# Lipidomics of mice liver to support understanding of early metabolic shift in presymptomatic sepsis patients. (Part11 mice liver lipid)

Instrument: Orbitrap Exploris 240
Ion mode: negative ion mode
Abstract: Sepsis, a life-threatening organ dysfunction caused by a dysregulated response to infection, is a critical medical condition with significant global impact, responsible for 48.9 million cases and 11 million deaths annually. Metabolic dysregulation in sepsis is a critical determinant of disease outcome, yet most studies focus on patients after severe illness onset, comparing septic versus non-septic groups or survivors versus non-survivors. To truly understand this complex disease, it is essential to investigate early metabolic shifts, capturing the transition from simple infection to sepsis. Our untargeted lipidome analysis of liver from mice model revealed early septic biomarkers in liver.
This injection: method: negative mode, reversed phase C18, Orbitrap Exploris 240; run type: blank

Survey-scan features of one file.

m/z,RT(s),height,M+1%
227.796,707,3.0e4,-
421.842,707,2.9e4,-
384.935,707,2.8e4,-
219.862,707,2.8e4,-
318.937,707,2.5e4,-
562.816,707,2.9e4,-
424.843,707,2.7e4,-
362.934,708,3.6e4,-
758.765,708,2.7e4,-
393.171,708,2.6e4,-
324.942,708,2.6e4,-
774.747,709,3.3e4,-
504.804,709,2.9e4,-
628.873,709,2.7e4,-
608.331,709,3.0e4,-
616.223,709,2.6e4,-
358.860,710,2.5e4,-
227.493,711,2.8e4,-
326.904,711,2.6e4,-
214.849,711,2.5e4,-
520.832,711,3.9e4,-
211.949,711,3.8e4,-
752.814,711,2.5e4,-
414.881,711,2.5e4,-
790.782,712,3.4e4,-
618.783,712,3.2e4,-
770.797,712,2.9e4,-
346.882,712,2.6e4,-
706.761,713,2.7e4,-
243.947,715,3.0e4,-
311.875,715,3.0e4,-
587.836,716,3.1e4,-
240.929,716,2.4e4,-
388.874,717,2.9e4,-
317.892,717,2.6e4,-
374.846,718,2.8e4,-
624.793,718,2.7e4,-
306.909,718,2.6e4,-
381.858,718,2.5e4,-
593.853,719,2.6e4,-
